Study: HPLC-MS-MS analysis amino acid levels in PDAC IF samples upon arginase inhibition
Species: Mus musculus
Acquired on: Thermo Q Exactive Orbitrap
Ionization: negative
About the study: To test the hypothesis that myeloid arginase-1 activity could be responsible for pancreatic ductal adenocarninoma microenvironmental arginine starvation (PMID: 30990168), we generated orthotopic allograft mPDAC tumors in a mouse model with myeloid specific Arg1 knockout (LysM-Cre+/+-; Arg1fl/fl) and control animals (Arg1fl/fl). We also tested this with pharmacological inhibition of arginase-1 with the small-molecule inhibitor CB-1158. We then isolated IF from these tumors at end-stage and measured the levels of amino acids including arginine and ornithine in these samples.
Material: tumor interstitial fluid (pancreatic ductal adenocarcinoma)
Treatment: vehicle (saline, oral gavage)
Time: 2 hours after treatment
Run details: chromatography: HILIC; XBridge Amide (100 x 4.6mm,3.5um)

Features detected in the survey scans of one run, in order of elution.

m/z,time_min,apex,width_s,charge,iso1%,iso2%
171.0431,6.61,2.9e4,6,-,-,-
125.0435,6.61,2.5e4,13,-,-,-
140.9981,6.61,2.3e4,20,-,-,-
303.0836,6.63,5.1e5,9,1,11,-
136.0284,6.63,2.2e5,10,-,-,-
306.0581,6.63,2.2e5,9,-,-,-
238.9939,6.63,1.5e5,20,-,-,-
171.8745,6.63,4.6e4,30,-,-,-
194.9871,6.63,4.2e4,7,-,-,-
138.9876,6.63,4.1e4,14,-,-,-
101.0608,6.63,3.2e4,9,-,-,-
150.0353,6.63,2.8e4,7,-,-,-
97.0407,6.63,2.7e4,13,-,-,-
173.0058,6.65,2.5e5,10,-,-,-
233.0082,6.65,2.0e5,9,-,-,-
217.0343,6.65,2.0e5,9,-,-,-
178.0181,6.65,1.6e5,10,-,-,-
156.9978,6.65,1.2e5,33,-,-,-
208.9642,6.65,1.2e5,10,-,-,-
192.9899,6.65,9.4e4,9,-,-,-
196.0287,6.65,8.9e4,10,-,-,-
147.0664,6.65,6.7e4,11,-,-,-
341.0398,6.65,5.8e4,7,-,-,-
330.9855,6.65,4.9e4,6,-,-,-
321.1475,6.65,4.1e4,10,-,-,-
180.0379,6.65,3.0e4,26,-,-,-
120.0384,6.68,1.8e5,193,-,-,-
239.0773,6.68,8.8e4,194,-,-,-
186.1138,6.68,4.8e4,11,-,-,-
102.0560,6.68,4.7e4,185,-,-,-
143.0459,6.68,2.4e4,7,-,-,-
66.0105,6.68,2.0e4,17,-,-,-
92.9280,6.70,5.0e5,4,-,-,-
171.0081,6.70,2.1e5,11,-,-,-
255.0190,6.70,4.3e4,23,-,-,-
258.9921,6.70,3.2e4,14,-,-,-
241.0307,6.70,2.9e4,19,-,-,-
151.0513,6.70,2.4e4,12,-,-,-
94.9251,6.72,7.4e5,4,-,-,-
145.0143,6.72,7.2e5,9,-,-,-
96.9697,6.72,6.0e5,7,-,-,-
132.9465,6.72,5.3e5,40,-,-,-
192.9587,6.72,5.1e5,10,-,-,-
173.0054,6.72,3.3e5,6,-,-,-
132.8680,6.72,3.3e5,9,-,-,-
153.8687,6.72,2.8e5,4,-,-,-
160.8421,6.72,2.7e5,6,-,-,-
245.0070,6.72,2.2e5,6,-,-,-
162.8393,6.72,2.1e5,6,-,-,-
155.8658,6.72,1.6e5,4,-,-,-
194.9557,6.72,1.6e5,10,-,-,-
175.0014,6.72,1.3e5,18,-,-,-
257.8192,6.72,1.1e5,4,-,-,-
225.4134,6.72,1.0e5,7,-,-,-
165.0194,6.72,1.0e5,7,-,-,-
213.0172,6.72,1.0e5,6,-,-,-
168.8578,6.72,1.0e5,6,-,-,-
136.8632,6.72,8.9e4,9,-,-,-
152.8837,6.72,8.7e4,4,-,-,-
210.9908,6.72,8.4e4,7,-,-,-
173.0456,6.72,7.8e4,7,-,-,-
162.0232,6.72,6.6e4,7,-,-,-
150.8868,6.72,6.4e4,6,-,-,-
214.9968,6.72,6.2e4,7,-,-,-
215.0149,6.72,6.2e4,20,-,-,-
86.0000,6.72,6.0e4,23,-,-,-
247.0040,6.72,5.5e4,6,-,-,-
316.7232,6.72,4.7e4,4,-,-,-
161.0821,6.72,4.0e4,9,-,-,-
119.0729,6.72,3.9e4,71,-,-,-
166.9839,6.72,3.8e4,46,-,-,-
162.8426,6.75,6.4e5,7,-,-,-
164.8398,6.75,6.1e5,6,-,-,-
132.8865,6.75,5.5e5,12,1,9,-
163.8405,6.75,4.2e5,6,-,-,-
155.9113,6.75,3.9e5,6,-,-,-
165.8375,6.75,3.6e5,6,-,-,-
157.9083,6.75,3.2e5,6,-,-,-
166.8354,6.75,2.6e5,4,-,-,-
194.9059,6.75,1.3e5,7,-,-,-
167.8343,6.75,1.3e5,6,-,-,-
184.8318,6.75,1.2e5,6,-,-,-
166.8607,6.75,1.0e5,6,-,-,-
286.9120,6.75,9.0e4,10,-,-,-
182.8346,6.75,8.5e4,7,-,-,-
220.7992,6.75,6.0e4,4,-,-,-
283.0519,6.75,5.2e4,6,-,-,-
186.8289,6.75,4.6e4,9,-,-,-
218.8022,6.75,4.5e4,4,-,-,-
176.8434,6.75,2.9e4,6,-,-,-
154.8690,6.75,2.9e4,9,-,-,-
152.8722,6.75,2.3e4,9,-,-,-
144.8698,6.77,5.8e5,20,-,-,-
146.8669,6.77,5.0e5,20,-,-,-
112.8960,6.77,2.2e5,24,-,-,-
170.9114,6.77,2.2e5,23,-,-,-
152.9367,6.77,2.1e5,21,1,12,74
177.8600,6.77,3.9e4,17,-,-,-
174.8611,6.77,3.6e4,16,-,-,-
180.0339,6.77,3.4e4,8,-,-,-
